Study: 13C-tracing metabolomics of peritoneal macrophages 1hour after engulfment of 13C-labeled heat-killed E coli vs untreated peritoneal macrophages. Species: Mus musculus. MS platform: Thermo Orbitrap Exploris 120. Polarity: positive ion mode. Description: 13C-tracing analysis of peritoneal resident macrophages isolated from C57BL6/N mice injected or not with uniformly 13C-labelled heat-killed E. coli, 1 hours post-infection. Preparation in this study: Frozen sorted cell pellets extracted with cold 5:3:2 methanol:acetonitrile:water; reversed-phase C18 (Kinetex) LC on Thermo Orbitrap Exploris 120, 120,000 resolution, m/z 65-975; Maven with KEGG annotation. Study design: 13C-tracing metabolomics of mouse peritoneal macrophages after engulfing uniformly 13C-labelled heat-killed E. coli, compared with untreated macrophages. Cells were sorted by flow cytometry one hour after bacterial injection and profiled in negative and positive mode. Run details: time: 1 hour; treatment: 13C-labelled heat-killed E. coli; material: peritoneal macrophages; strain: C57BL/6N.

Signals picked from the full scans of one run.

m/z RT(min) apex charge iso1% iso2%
159.969 4.46 3.2e6 - - -
99.014 4.47 3.0e6 - - -
99.513 4.48 3.9e6 - - -
141.959 4.48 7.2e6 - - -
110.020 4.49 1.5e7 1 0 -
113.964 4.49 8.0e6 - - -
90.526 4.50 2.8e6 - - -
113.964 4.50 8.2e6 - - -
110.020 4.53 1.4e7 1 1 -
89.507 4.54 2.2e7 - - -
141.959 4.54 7.1e6 - - -
90.526 4.54 2.7e6 - - -
98.512 4.54 4.5e7 - - -
89.507 4.54 2.2e7 - - -
110.020 4.54 1.4e7 1 1 -
89.507 4.56 2.2e7 - - -
89.507 4.56 2.2e7 - - -
97.515 4.57 2.7e6 - - -
110.020 4.57 1.2e7 - - -
113.964 4.58 7.6e6 - - -
97.515 4.58 2.6e6 - - -
141.959 4.59 7.4e6 - - -
98.512 4.59 4.4e7 - - -
110.020 4.60 1.2e7 - - -
99.513 4.60 3.9e6 - - -
89.507 4.62 2.0e7 - - -
159.969 4.63 3.4e6 - - -
87.004 4.64 2.3e6 - - -
141.959 4.64 7.3e6 - - -
99.513 4.66 3.8e6 - - -
141.959 4.66 7.2e6 - - -
159.969 4.66 3.5e6 - - -
98.512 4.67 4.0e7 - - -
89.507 4.67 1.9e7 - - -
110.020 4.67 9.3e6 - - -
113.964 4.67 6.6e6 - - -
154.990 4.67 3.2e6 - - -
90.526 4.67 2.6e6 - - -
110.020 4.68 9.0e6 - - -
89.507 4.69 1.8e7 - - -
141.959 4.70 7.3e6 - - -
89.507 4.71 1.9e7 - - -
113.964 4.71 5.6e6 - - -
89.507 4.73 1.7e7 - - -
87.004 4.73 2.2e6 - - -
98.512 4.74 3.8e7 - - -
89.507 4.74 1.8e7 - - -
110.020 4.74 7.9e6 - - -
113.964 4.75 5.6e6 - - -
141.959 4.77 7.5e6 - - -
113.964 4.77 5.6e6 - - -
159.969 4.77 3.6e6 - - -
89.507 4.78 1.7e7 - - -
98.512 4.78 3.6e7 - - -
89.507 4.78 1.7e7 1 2 -
98.512 4.81 3.6e7 - - -
89.507 4.81 1.8e7 - - -
141.959 4.81 7.6e6 - - -
98.512 4.82 3.5e7 - - -
110.020 4.82 7.1e6 1 1 11
90.526 4.82 2.5e6 - - -
113.964 4.82 5.3e6 - - -
89.507 4.83 1.7e7 - - -
113.964 4.83 5.5e6 - - -
99.512 4.83 3.9e6 - - -
89.507 4.83 1.7e7 - - -
98.512 4.85 3.4e7 - - -
89.507 4.85 1.6e7 - - -
89.507 4.87 1.7e7 - - -
98.512 4.88 3.5e7 - - -
110.020 4.88 6.4e6 - - -
113.964 4.88 5.3e6 - - -
89.507 4.88 1.6e7 - - -
89.507 4.90 1.6e7 - - -
113.964 4.91 5.2e6 - - -
158.961 4.91 4.2e6 - - -
141.959 4.92 7.2e6 - - -
98.512 4.93 3.4e7 - - -
89.507 4.93 1.6e7 - - -
89.507 4.94 1.6e7 - - -
98.512 4.95 3.4e7 - - -
113.964 4.95 5.2e6 - - -
99.513 4.95 3.5e6 - - -
